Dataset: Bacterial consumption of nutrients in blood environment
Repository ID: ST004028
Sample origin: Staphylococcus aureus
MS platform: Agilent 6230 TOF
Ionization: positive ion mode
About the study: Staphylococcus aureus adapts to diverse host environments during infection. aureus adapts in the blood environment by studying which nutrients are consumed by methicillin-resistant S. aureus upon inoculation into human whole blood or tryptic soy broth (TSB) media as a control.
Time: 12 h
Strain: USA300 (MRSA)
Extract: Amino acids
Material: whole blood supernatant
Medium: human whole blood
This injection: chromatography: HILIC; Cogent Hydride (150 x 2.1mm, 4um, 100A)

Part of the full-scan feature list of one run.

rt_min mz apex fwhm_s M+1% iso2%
1.67 74.096 2.1e6 11 - -
1.67 101.073 8.9e5 38 - -
1.67 383.150 1.8e5 19 25 -
1.67 120.107 1.6e5 36 - -
1.67 115.121 1.4e5 10 - -
1.67 75.091 1.4e5 5 - -
1.67 227.102 6.9e4 5 - -
1.67 132.136 6.5e4 9 - -
1.67 189.089 4.9e4 7 - -
1.69 60.046 5.0e6 38 - -
1.69 118.089 2.3e6 39 - -
1.69 171.044 4.2e4 8 - -
1.72 455.217 2.1e5 5 24 -
1.72 169.037 1.0e5 7 8 -
1.72 353.124 9.2e4 10 23 -
1.72 109.075 8.2e4 4 - -
1.72 466.114 5.1e4 15 27 60
1.72 410.052 4.4e4 14 - -
1.74 409.187 1.1e5 10 28 21
1.81 120.073 5.1e5 5 - -
1.81 367.230 1.8e5 6 24 -
1.81 107.070 1.2e5 5 - -
1.81 149.081 1.0e5 5 - -
1.81 160.098 8.2e4 6 - -
1.81 353.213 7.9e4 6 26 -
1.81 228.123 4.9e4 5 - -
1.81 484.249 4.8e4 6 29 15
1.84 76.066 6.0e5 5 - -
1.84 122.045 1.3e5 5 - -
1.84 103.058 1.1e5 5 - -
1.84 177.113 8.3e4 5 - -
1.84 179.083 5.1e4 5 - -
1.89 652.247 5.4e4 11 33 -
1.94 539.208 6.9e4 7 30 -
2.04 367.230 1.7e5 5 26 -
2.04 397.203 4.7e4 5 - -
2.04 484.248 4.3e4 6 - -
2.09 295.069 3.7e4 9 - -
2.11 273.087 8.3e5 10 14 -
2.12 334.084 1.9e5 11 14 7
2.16 395.082 5.2e4 14 - -
2.19 100.076 2.9e6 8 - -
2.19 158.119 5.2e5 8 10 -
2.19 141.102 3.0e5 8 10 -
2.19 199.147 2.8e5 6 13 -
2.19 160.132 9.6e4 11 - -
2.19 139.078 5.9e4 5 - -
2.19 146.116 5.8e4 90 - -
2.19 466.115 4.6e4 87 - -
2.21 198.050 2.1e5 11 7 -
2.21 353.124 1.8e5 16 21 20
2.21 215.071 1.0e5 12 - -
2.21 539.211 4.7e4 16 31 -
2.21 217.090 4.0e4 17 - -
2.22 157.027 6.6e5 12 4 -
2.22 98.984 4.3e5 12 - -
2.22 409.186 1.9e5 17 24 20
2.22 159.039 7.7e4 8 - -
2.22 140.011 4.9e4 12 - -
2.22 212.106 4.5e4 6 - -
2.22 410.052 4.4e4 62 20 -
2.24 171.043 5.7e4 30 - -
2.24 496.287 5.2e4 9 28 -
2.24 112.999 4.8e4 30 - -
2.32 137.046 3.4e6 8 7 -
2.32 273.088 1.5e6 8 15 2
2.32 178.074 4.9e5 9 - -
2.32 195.090 4.5e5 8 13 -
2.32 210.137 9.4e4 7 - -
2.32 183.090 8.5e4 10 - -
2.32 197.106 8.4e4 8 - -
2.32 266.201 7.8e4 7 19 -
2.32 261.134 5.7e4 10 - -
2.32 295.070 5.4e4 8 - -
2.34 159.035 6.7e4 5 - -
2.36 179.095 7.2e4 175 - -
2.37 262.064 7.0e4 7 13 -
2.41 153.067 8.9e4 8 10 -
2.42 79.021 5.7e4 8 - -
2.44 126.022 1.5e5 9 4 5
2.44 251.040 7.2e4 8 - -
2.44 167.051 6.6e4 9 - -
2.44 227.178 6.2e4 9 - -
2.44 184.067 4.4e4 8 - -
2.47 147.104 5.8e4 100 - -
2.49 59.057 3.9e6 185 - -
2.49 119.098 6.9e5 71 - -
2.49 102.088 2.9e5 75 8 -
2.49 212.106 9.8e4 9 - -
2.49 129.102 7.2e4 97 - -
2.51 117.093 2.3e6 97 - -
2.51 84.081 1.7e5 91 - -
2.51 143.118 7.0e4 100 - -
2.51 89.062 6.5e4 86 - -
2.54 88.075 1.9e5 94 - -
2.54 133.088 6.8e4 11 - -
2.56 338.345 1.9e5 95 26 -
2.56 282.282 9.6e4 94 22 -
2.56 75.044 8.8e4 89 - -
2.57 148.129 4.1e4 88 - -
